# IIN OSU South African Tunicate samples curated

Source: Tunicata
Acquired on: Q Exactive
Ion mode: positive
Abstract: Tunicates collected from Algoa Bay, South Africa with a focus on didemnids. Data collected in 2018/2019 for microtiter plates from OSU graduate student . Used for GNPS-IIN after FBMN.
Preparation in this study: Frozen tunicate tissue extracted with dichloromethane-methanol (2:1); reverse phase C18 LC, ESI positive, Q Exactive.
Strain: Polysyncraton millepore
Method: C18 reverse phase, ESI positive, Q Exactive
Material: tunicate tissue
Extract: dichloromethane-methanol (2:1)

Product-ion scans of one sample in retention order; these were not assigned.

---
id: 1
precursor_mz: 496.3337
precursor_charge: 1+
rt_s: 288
mz_array: [86.0965, 104.1070, 124.9999, 168.0783, 184.0732]
intensity_array: [86, 28, 44, 132, 1000]

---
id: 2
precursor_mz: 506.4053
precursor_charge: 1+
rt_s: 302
mz_array: [86.0965, 104.1069, 132.1018, 506.4048]
intensity_array: [33, 1000, 181, 964]

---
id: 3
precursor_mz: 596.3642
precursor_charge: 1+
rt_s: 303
mz_array: [86.0965, 124.9997, 184.0732, 425.2867, 469.3134, 528.3873]
intensity_array: [108, 54, 1000, 24, 432, 37]

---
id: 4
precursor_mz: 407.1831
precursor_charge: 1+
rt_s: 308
mz_array: [85.0648, 86.0964, 124.9996, 133.0647, 137.0461, 184.0732, 235.1329, 339.1569, 407.1828]
intensity_array: [25, 57, 40, 1000, 23, 309, 91, 36, 392]

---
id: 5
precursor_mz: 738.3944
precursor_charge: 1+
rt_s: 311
mz_array: [85.1009, 86.0965, 99.0734, 104.1066, 124.9991, 137.0598, 146.9818, 184.0733, 332.0836, 340.7764, 475.3373, 516.3022, 555.3323, 580.7264, 679.3247, 738.3964]
intensity_array: [36, 337, 22, 29, 26, 67, 95, 481, 20, 21, 98, 21, 813, 24, 1000, 315]

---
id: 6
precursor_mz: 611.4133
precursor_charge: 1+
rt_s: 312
mz_array: [86.0965, 87.0998, 104.1071, 124.9997, 184.0733, 185.0768, 611.4098]
intensity_array: [81, 20, 21, 42, 1000, 193, 113]

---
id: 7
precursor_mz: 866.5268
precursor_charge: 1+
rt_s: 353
mz_array: [86.0966, 104.1071, 124.9999, 146.9825, 158.9192, 168.0787, 184.0734, 454.5330, 683.4590, 782.5398, 807.4413, 848.5249, 866.5286]
intensity_array: [176, 30, 59, 24, 22, 24, 1000, 23, 106, 22, 129, 26, 90]

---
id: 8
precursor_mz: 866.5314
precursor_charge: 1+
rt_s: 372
mz_array: [86.0965, 146.9818, 168.0781, 184.0733, 185.0767, 243.8522, 272.2570, 337.9858, 683.4763, 807.4686, 866.5286]
intensity_array: [301, 51, 38, 1000, 66, 25, 32, 32, 191, 159, 137]

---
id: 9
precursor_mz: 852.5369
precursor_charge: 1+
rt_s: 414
mz_array: [86.0966, 94.9788, 124.9998, 146.9818, 156.9774, 168.0789, 175.0628, 184.0733, 185.0778, 499.2807, 607.4703, 651.4617, 669.4752, 793.4665, 846.7903, 852.5359]
intensity_array: [341, 34, 96, 104, 33, 32, 34, 1000, 42, 53, 158, 107, 249, 231, 49, 130]

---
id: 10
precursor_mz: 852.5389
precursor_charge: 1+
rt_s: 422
mz_array: [79.9975, 85.1011, 86.0966, 104.1070, 125.0002, 126.1674, 146.9818, 184.0734, 185.0782, 392.9107, 567.4033, 593.4150, 633.4463, 669.4987, 691.3943, 777.8285, 793.4772, 852.5468]
intensity_array: [31, 47, 441, 35, 49, 33, 146, 1000, 47, 35, 56, 70, 45, 189, 67, 42, 220, 172]

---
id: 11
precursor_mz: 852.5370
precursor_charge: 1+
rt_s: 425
mz_array: [85.1012, 86.0964, 89.8678, 146.9820, 168.0786, 184.0732, 185.0770, 187.0128, 250.2562, 593.4125, 607.4666, 651.4561, 669.4983, 793.4716, 834.5344, 852.5472]
intensity_array: [33, 349, 28, 125, 41, 1000, 48, 35, 40, 48, 62, 60, 159, 227, 40, 125]

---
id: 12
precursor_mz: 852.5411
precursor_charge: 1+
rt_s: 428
mz_array: [86.0965, 124.9998, 146.9818, 165.9019, 184.0731, 185.0761, 220.9832, 398.1951, 606.3732, 607.4673, 651.4554, 654.5789, 669.5010, 793.4740, 852.5534]
intensity_array: [361, 29, 114, 26, 1000, 28, 27, 27, 28, 92, 90, 31, 269, 118, 87]

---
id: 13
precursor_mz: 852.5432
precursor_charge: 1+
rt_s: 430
mz_array: [85.1013, 86.0966, 98.8896, 104.1070, 124.9998, 146.9819, 165.9177, 184.0733, 339.8619, 371.8025, 433.3017, 607.4702, 633.4432, 651.4601, 669.5076, 705.0883, 793.4844, 852.5481]
intensity_array: [39, 324, 30, 45, 64, 99, 32, 1000, 32, 35, 30, 42, 146, 53, 207, 31, 201, 116]

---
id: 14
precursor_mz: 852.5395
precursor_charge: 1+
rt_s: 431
mz_array: [86.0965, 89.9595, 104.1063, 124.9997, 146.9816, 184.0733, 206.0567, 314.2171, 374.2063, 510.0193, 511.3757, 583.3970, 633.4474, 669.5033, 793.4727, 852.5380]
intensity_array: [398, 26, 30, 68, 147, 1000, 33, 28, 34, 32, 43, 34, 112, 195, 114, 115]

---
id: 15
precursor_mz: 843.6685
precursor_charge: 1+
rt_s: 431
mz_array: [86.0966, 113.9572, 124.9998, 126.9290, 146.9817, 184.0732, 185.0764, 306.7260, 336.0086, 446.9300, 660.5903, 784.5817, 843.6583]
intensity_array: [407, 32, 64, 35, 172, 1000, 96, 34, 39, 47, 990, 619, 469]

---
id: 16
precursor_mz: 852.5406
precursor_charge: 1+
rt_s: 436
mz_array: [86.0964, 124.9996, 146.9816, 169.8858, 184.0733, 234.0717, 338.7087, 607.2131, 635.3751, 669.4959, 793.4882, 852.5446]
intensity_array: [293, 46, 90, 31, 1000, 28, 29, 35, 36, 110, 117, 127]

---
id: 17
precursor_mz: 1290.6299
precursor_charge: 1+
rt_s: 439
mz_array: [83.0491, 147.1164, 239.0463, 337.0232, 393.0853, 469.1170, 525.1796, 581.2422, 637.3047]
intensity_array: [24, 49, 30, 194, 129, 99, 308, 716, 1000]

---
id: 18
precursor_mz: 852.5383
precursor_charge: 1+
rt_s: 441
mz_array: [86.0964, 124.9999, 146.9819, 173.9891, 184.0732, 187.0127, 327.1906, 456.4274, 633.4521, 651.4545, 659.2980, 669.4923, 721.1592, 728.8849, 793.4636, 842.2794]
intensity_array: [199, 70, 108, 36, 1000, 40, 26, 26, 49, 31, 30, 81, 28, 27, 96, 36]

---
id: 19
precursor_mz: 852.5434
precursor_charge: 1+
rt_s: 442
mz_array: [86.0964, 125.0000, 146.9814, 160.1736, 184.0732, 184.9166, 185.0755, 209.7665, 246.0859, 486.3315, 513.3679, 555.3056, 633.4472, 669.4984, 711.4917, 793.4594, 808.0894, 852.5439]
intensity_array: [352, 62, 126, 29, 1000, 26, 48, 26, 28, 42, 28, 28, 70, 138, 28, 105, 31, 77]

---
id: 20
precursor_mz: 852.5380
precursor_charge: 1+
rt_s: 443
mz_array: [86.0964, 104.1068, 124.9992, 146.9815, 168.0783, 184.0731, 185.0763, 187.0139, 246.0869, 426.8630, 485.3555, 633.4501, 649.3873, 669.5029, 769.0359, 793.4711, 806.5078, 852.5424]
intensity_array: [322, 30, 35, 129, 28, 1000, 37, 30, 29, 26, 45, 141, 28, 130, 25, 95, 30, 64]

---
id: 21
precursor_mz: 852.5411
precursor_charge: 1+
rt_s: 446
mz_array: [86.0965, 104.1070, 125.0000, 146.9822, 178.1879, 184.0733, 185.0764, 593.4211, 633.4510, 651.4528, 669.5051, 757.4349, 793.4783, 852.5477]
intensity_array: [271, 34, 52, 89, 22, 1000, 21, 24, 83, 23, 118, 30, 112, 120]

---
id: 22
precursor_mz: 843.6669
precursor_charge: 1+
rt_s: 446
mz_array: [83.9969, 86.0964, 124.9994, 146.9814, 184.0732, 185.0766, 307.2637, 309.3328, 516.3387, 660.4826, 660.5905, 784.5860, 843.6562]
intensity_array: [29, 405, 32, 112, 757, 98, 64, 41, 37, 75, 1000, 656, 399]

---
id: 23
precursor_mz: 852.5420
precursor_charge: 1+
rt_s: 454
mz_array: [86.0965, 104.1068, 124.9998, 146.9816, 168.0780, 184.0732, 485.3599, 500.3057, 598.8282, 609.3567, 609.4502, 633.4370, 669.5078, 716.9582, 726.2949, 733.4363, 793.4912, 852.5541]
intensity_array: [378, 47, 43, 167, 33, 1000, 45, 31, 32, 32, 119, 63, 184, 34, 34, 47, 139, 111]

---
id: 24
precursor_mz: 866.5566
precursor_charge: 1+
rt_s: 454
mz_array: [86.0965, 91.9018, 104.1072, 124.9998, 146.9818, 184.0733, 665.4781, 683.5202, 807.5088, 866.5558]
intensity_array: [255, 22, 24, 78, 87, 1000, 32, 140, 131, 104]

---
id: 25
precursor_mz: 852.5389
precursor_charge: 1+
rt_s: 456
mz_array: [86.0964, 86.9585, 103.1339, 104.1072, 124.9996, 146.9817, 184.0732, 185.0762, 524.1143, 567.4072, 609.4499, 633.4487, 651.4614, 669.5060, 793.4930, 852.5511]
intensity_array: [329, 22, 22, 34, 55, 102, 1000, 26, 27, 31, 98, 31, 53, 125, 118, 40]

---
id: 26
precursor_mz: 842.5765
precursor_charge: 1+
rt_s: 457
mz_array: [85.1013, 86.0965, 104.1066, 124.9996, 146.9814, 168.0789, 184.0732, 185.0766, 659.4836, 783.4771]
intensity_array: [28, 297, 30, 51, 91, 37, 1000, 25, 612, 227]

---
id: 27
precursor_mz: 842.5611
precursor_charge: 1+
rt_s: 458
mz_array: [85.1011, 86.0965, 104.1069, 124.9999, 146.9814, 168.0780, 184.0732, 185.0765, 319.1887, 659.4839, 783.4749]
intensity_array: [30, 330, 24, 46, 80, 26, 1000, 22, 28, 863, 280]

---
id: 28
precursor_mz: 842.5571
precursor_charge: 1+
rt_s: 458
mz_array: [85.1010, 86.0965, 104.1068, 124.9994, 146.9823, 168.0778, 184.0733, 185.0754, 319.1875, 659.4846, 783.4764, 842.5583]
intensity_array: [24, 321, 33, 46, 79, 42, 810, 22, 21, 1000, 514, 189]

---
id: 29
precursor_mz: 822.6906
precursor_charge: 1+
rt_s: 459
mz_array: [86.0965, 104.1069, 124.9998, 184.0732, 185.0767]
intensity_array: [108, 21, 57, 1000, 121]

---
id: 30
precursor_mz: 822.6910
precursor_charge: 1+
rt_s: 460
mz_array: [86.0965, 104.1068, 124.9996, 184.0732, 185.0768]
intensity_array: [104, 20, 54, 1000, 117]

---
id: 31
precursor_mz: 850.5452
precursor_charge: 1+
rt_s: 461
mz_array: [86.0965, 104.1068, 124.9997, 184.0733, 185.0770, 353.9810, 667.4916, 791.4733, 850.5351]
intensity_array: [176, 26, 64, 1000, 47, 22, 122, 75, 70]

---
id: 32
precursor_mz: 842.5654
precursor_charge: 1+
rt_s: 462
mz_array: [86.0965, 104.1070, 124.9998, 146.9815, 168.0789, 184.0732, 185.0765, 659.4814, 783.4773, 842.5651]
intensity_array: [239, 46, 44, 51, 28, 1000, 41, 352, 146, 66]

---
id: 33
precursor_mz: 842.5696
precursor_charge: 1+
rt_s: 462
mz_array: [86.0965, 104.1072, 124.9997, 146.9815, 168.0782, 184.0732, 185.0763, 659.4818, 783.4764, 842.5756]
intensity_array: [235, 21, 57, 46, 44, 1000, 28, 286, 145, 93]

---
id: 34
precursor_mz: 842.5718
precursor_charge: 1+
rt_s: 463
mz_array: [86.0965, 104.1069, 124.9997, 146.9817, 168.0788, 184.0732, 185.0765, 637.5558, 659.4806, 783.4833, 824.5739]
intensity_array: [207, 23, 64, 58, 34, 1000, 34, 21, 253, 124, 32]

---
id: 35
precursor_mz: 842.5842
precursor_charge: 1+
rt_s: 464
mz_array: [85.1014, 86.0965, 104.1068, 124.9998, 146.9818, 168.0780, 184.0732, 185.0755, 659.4770, 783.5129, 842.5790]
intensity_array: [33, 181, 37, 58, 59, 42, 1000, 22, 128, 93, 57]

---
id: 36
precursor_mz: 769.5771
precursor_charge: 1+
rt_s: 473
mz_array: [86.0965, 146.9816, 184.0731, 329.2426, 330.2480, 343.2586, 371.2560, 428.2785, 429.2179, 429.2766, 463.3202, 485.3024, 492.4607, 503.3129, 710.5203, 721.5528, 766.4578, 769.5738]
intensity_array: [10, 8, 24, 147, 8, 15, 11, 10, 7, 122, 71, 14, 5, 29, 7, 6, 6, 1000]

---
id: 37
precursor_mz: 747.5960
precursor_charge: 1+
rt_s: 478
mz_array: [86.0967, 124.9997, 184.0732, 185.0767, 407.2951, 481.3327, 747.5922]
intensity_array: [86, 47, 1000, 115, 27, 38, 979]

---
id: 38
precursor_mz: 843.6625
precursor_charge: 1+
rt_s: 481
mz_array: [86.0966, 104.1069, 146.9814, 168.0779, 184.0732, 185.0765, 240.0715, 307.2602, 375.3862, 424.3024, 451.8017, 631.2645, 638.6082, 660.4812, 660.5900, 784.5838, 824.6352, 843.6617]
intensity_array: [482, 50, 89, 49, 944, 149, 34, 73, 39, 43, 47, 39, 44, 34, 1000, 682, 45, 516]

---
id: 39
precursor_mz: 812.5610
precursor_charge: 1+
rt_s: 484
mz_array: [86.0965, 104.1067, 124.9998, 184.0732, 629.4761, 753.4648]
intensity_array: [125, 20, 44, 1000, 143, 75]

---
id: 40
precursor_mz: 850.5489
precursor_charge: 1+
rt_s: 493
mz_array: [81.0135, 86.0965, 114.8930, 124.9999, 146.9819, 184.0732, 185.0772, 242.1017, 289.2136, 301.9507, 621.4458, 635.2089, 649.4802, 667.4894, 745.4428, 791.4825, 804.5167]
intensity_array: [21, 254, 22, 62, 56, 1000, 59, 24, 24, 21, 107, 25, 32, 93, 52, 63, 43]

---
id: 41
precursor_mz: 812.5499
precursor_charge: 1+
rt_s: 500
mz_array: [86.0965, 124.9998, 146.9822, 168.0783, 184.0733, 629.4743, 753.4661, 812.5384]
intensity_array: [156, 42, 25, 44, 1000, 369, 176, 62]

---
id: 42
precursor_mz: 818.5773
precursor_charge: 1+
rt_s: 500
mz_array: [78.0454, 83.0857, 85.1013, 86.0964, 97.1013, 104.1069, 124.9999, 146.9814, 168.0782, 184.0733, 185.0765, 428.0795, 635.4967, 759.5084, 818.5817]
intensity_array: [24, 35, 34, 295, 46, 28, 59, 161, 69, 1000, 100, 29, 350, 301, 178]

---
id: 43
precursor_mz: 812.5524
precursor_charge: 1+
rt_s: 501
mz_array: [86.0965, 104.1071, 124.9999, 168.0788, 184.0732, 629.4744, 753.4633, 812.5464]
intensity_array: [154, 26, 49, 29, 1000, 322, 138, 58]

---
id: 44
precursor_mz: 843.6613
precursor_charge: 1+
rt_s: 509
mz_array: [86.0965, 95.0105, 124.9994, 146.9814, 154.1143, 184.0732, 185.0764, 233.1537, 307.2606, 611.3804, 616.3660, 660.5891, 784.5827, 843.6588]
intensity_array: [431, 30, 46, 99, 26, 810, 77, 28, 61, 33, 33, 1000, 784, 484]

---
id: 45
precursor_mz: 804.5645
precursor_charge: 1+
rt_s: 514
mz_array: [86.0965, 104.1069, 124.9998, 146.9821, 184.0733, 621.4836, 745.4786, 804.5656]
intensity_array: [151, 33, 60, 45, 1000, 132, 95, 97]

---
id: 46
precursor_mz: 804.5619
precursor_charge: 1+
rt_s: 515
mz_array: [86.0965, 104.1072, 124.9997, 146.9815, 184.0732, 621.4846, 745.4776, 804.5692]
intensity_array: [165, 37, 53, 63, 1000, 190, 110, 125]

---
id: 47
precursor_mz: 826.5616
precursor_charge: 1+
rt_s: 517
mz_array: [86.0965, 104.1069, 124.9999, 146.9822, 168.0783, 184.0732, 185.0746, 218.0919, 302.2946, 348.0843, 405.4520, 466.7579, 526.7403, 643.4893, 767.4808, 820.7701, 826.5671]
intensity_array: [267, 29, 60, 40, 51, 1000, 32, 21, 23, 24, 28, 22, 22, 729, 305, 31, 75]

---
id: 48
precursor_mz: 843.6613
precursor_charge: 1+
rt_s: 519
mz_array: [86.0965, 87.0998, 104.1068, 125.0001, 146.9813, 184.0731, 185.0766, 268.8208, 307.2607, 437.7232, 505.1903, 530.3027, 660.5905, 784.5829, 843.6573]
intensity_array: [398, 23, 25, 33, 85, 516, 66, 22, 47, 22, 22, 22, 1000, 650, 465]

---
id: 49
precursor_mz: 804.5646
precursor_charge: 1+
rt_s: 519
mz_array: [86.0965, 104.1070, 124.9998, 146.9816, 184.0733, 621.4851, 745.4778, 804.5704]
intensity_array: [149, 27, 50, 34, 1000, 121, 74, 110]

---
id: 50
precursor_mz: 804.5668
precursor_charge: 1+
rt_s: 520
mz_array: [86.0965, 104.1069, 124.9998, 146.9818, 184.0733, 621.4854, 745.4775, 804.5697]
intensity_array: [151, 25, 55, 35, 1000, 98, 67, 109]

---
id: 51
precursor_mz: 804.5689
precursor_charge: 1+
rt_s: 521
mz_array: [86.0965, 104.1070, 124.9998, 146.9815, 184.0732, 621.4847, 745.4772, 804.5717]
intensity_array: [120, 21, 46, 25, 1000, 61, 40, 109]

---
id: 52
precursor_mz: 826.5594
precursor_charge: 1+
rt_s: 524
mz_array: [86.0965, 104.1071, 124.9996, 146.9815, 168.0784, 184.0732, 185.0766, 643.4904, 767.4819, 826.5573]
intensity_array: [266, 26, 58, 33, 35, 881, 31, 1000, 486, 134]

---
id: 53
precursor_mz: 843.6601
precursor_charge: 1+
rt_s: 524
mz_array: [86.0965, 91.9014, 104.1069, 146.9813, 184.0733, 185.0766, 243.9348, 307.2589, 444.3633, 500.7634, 597.8956, 643.0221, 660.5901, 784.5827, 843.6572]
intensity_array: [320, 27, 32, 102, 474, 51, 21, 88, 21, 20, 21, 20, 1000, 613, 440]

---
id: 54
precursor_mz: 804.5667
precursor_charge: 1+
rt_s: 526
mz_array: [86.0965, 104.1068, 124.9996, 146.9816, 184.0733, 621.4849, 745.4782, 804.5686]
intensity_array: [162, 24, 49, 39, 1000, 129, 116, 132]

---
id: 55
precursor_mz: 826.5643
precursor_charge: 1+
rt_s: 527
mz_array: [86.0965, 124.9998, 146.9817, 168.0782, 184.0733, 185.0768, 643.4902, 767.4821, 826.5605]
intensity_array: [193, 59, 29, 24, 1000, 25, 415, 195, 52]

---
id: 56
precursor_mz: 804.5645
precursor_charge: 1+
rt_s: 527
mz_array: [86.0965, 104.1069, 124.9998, 146.9816, 184.0733, 621.4855, 745.4783, 804.5685]
intensity_array: [155, 29, 47, 47, 1000, 122, 84, 95]

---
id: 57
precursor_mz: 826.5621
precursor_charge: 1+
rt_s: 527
mz_array: [86.0966, 124.9999, 146.9815, 168.0783, 184.0732, 185.0757, 643.4907, 767.4814, 826.5543]
intensity_array: [237, 52, 27, 29, 1000, 24, 471, 187, 65]

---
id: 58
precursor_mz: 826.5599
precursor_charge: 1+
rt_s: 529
mz_array: [86.0965, 104.1069, 124.9996, 146.9814, 168.0783, 184.0733, 185.0766, 643.4905, 767.4817, 826.5531]
intensity_array: [241, 35, 38, 27, 31, 1000, 23, 633, 269, 71]

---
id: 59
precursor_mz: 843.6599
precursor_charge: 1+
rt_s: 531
mz_array: [86.0966, 91.9017, 104.1072, 146.9818, 168.0778, 184.0733, 185.0760, 204.2523, 241.2825, 307.2610, 400.9734, 461.1364, 503.4553, 519.9274, 660.5901, 680.8215, 784.5815, 843.6581]
intensity_array: [434, 22, 28, 98, 24, 479, 61, 23, 20, 72, 22, 22, 28, 25, 1000, 26, 652, 458]

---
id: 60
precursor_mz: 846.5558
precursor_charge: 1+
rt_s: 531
mz_array: [83.0859, 86.0965, 97.1017, 111.1165, 124.9999, 146.9818, 167.0490, 168.0787, 177.9310, 184.0733, 617.4521, 636.1303, 645.4820, 663.4938, 741.4478, 787.4857, 800.5225, 846.5587]
intensity_array: [47, 340, 41, 27, 45, 179, 27, 38, 24, 1000, 145, 31, 32, 228, 82, 82, 105, 51]

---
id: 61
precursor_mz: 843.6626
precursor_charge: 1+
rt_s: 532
mz_array: [86.0966, 104.1075, 125.0000, 146.9816, 184.0734, 185.0765, 307.2592, 660.5906, 784.5831, 843.6573]
intensity_array: [406, 23, 29, 92, 401, 29, 40, 1000, 675, 460]

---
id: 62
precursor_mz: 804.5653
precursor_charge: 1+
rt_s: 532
mz_array: [86.0965, 104.1074, 124.9999, 146.9817, 184.0734, 621.4843, 745.4776, 804.5692]
intensity_array: [140, 21, 38, 46, 1000, 145, 133, 124]

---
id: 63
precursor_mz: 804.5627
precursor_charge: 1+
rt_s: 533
mz_array: [86.0966, 104.1068, 124.9997, 146.9819, 184.0734, 621.4838, 745.4768, 804.5682]
intensity_array: [165, 26, 39, 61, 1000, 158, 143, 115]

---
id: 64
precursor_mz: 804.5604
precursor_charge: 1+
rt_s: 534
mz_array: [86.0966, 104.1073, 124.9999, 146.9819, 184.0735, 621.4849, 745.4785, 804.5663]
intensity_array: [168, 24, 47, 49, 1000, 227, 172, 121]

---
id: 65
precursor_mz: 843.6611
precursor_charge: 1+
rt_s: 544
mz_array: [86.0965, 104.1072, 146.9816, 184.0732, 231.1254, 234.1833, 270.8667, 307.2610, 660.5905, 784.5821, 843.6586]
intensity_array: [340, 47, 95, 355, 26, 28, 28, 55, 1000, 626, 408]

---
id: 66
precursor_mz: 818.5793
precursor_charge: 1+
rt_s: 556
mz_array: [86.0966, 104.1074, 124.9997, 146.9817, 184.0734, 635.5015, 759.5112]
intensity_array: [166, 21, 58, 53, 1000, 117, 73]

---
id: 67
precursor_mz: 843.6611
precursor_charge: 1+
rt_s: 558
mz_array: [86.0964, 104.1068, 146.9817, 184.0733, 185.0769, 185.2310, 317.3328, 418.1165, 660.5903, 664.4689, 737.2410, 784.5837, 843.6582]
intensity_array: [366, 49, 126, 344, 36, 28, 33, 34, 1000, 37, 41, 711, 424]

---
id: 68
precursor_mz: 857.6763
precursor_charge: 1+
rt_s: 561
mz_array: [86.0964, 89.8953, 146.9816, 184.0735, 307.2595, 384.8805, 672.9161, 674.6060, 798.5977, 857.6731]
intensity_array: [397, 37, 79, 344, 50, 41, 46, 1000, 691, 455]

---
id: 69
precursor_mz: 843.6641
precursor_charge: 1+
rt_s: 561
mz_array: [86.0966, 146.9823, 159.9996, 162.9795, 184.0734, 185.0762, 307.2610, 660.5916, 784.5831, 843.6570]
intensity_array: [442, 135, 28, 29, 415, 63, 85, 1000, 699, 499]

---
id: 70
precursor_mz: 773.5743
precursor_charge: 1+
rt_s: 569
mz_array: [86.0966, 117.8746, 124.9996, 146.9819, 184.0734, 185.0781, 307.2608, 421.0906, 460.6766, 494.2121, 504.7743, 590.5124, 622.8376, 714.5047, 773.5805]
intensity_array: [275, 23, 31, 74, 684, 51, 64, 21, 22, 27, 23, 1000, 24, 543, 418]

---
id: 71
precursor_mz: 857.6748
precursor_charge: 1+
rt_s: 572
mz_array: [86.0966, 93.0628, 146.9814, 184.0734, 307.2633, 579.2762, 674.6055, 798.5974, 857.6705]
intensity_array: [348, 54, 109, 264, 75, 68, 1000, 725, 687]

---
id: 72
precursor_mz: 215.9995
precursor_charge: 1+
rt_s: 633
mz_array: [87.9771, 169.8472, 173.9886]
intensity_array: [1000, 23, 688]

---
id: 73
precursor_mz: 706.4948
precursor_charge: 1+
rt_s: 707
mz_array: [86.9110, 224.0523, 327.0774, 383.1403, 394.3348, 418.2404, 439.2028, 495.2654, 551.3286, 607.3900, 663.4534]
intensity_array: [35, 31, 86, 324, 36, 38, 687, 1000, 591, 637, 395]

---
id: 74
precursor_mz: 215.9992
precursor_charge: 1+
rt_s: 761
mz_array: [87.9770, 116.9266, 173.9885]
intensity_array: [1000, 23, 659]

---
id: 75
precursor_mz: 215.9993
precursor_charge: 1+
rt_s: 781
mz_array: [87.9770, 101.1366, 173.9886]
intensity_array: [1000, 26, 737]

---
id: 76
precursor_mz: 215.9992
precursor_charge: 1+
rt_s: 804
mz_array: [87.9771, 89.0271, 173.9884]
intensity_array: [1000, 21, 665]
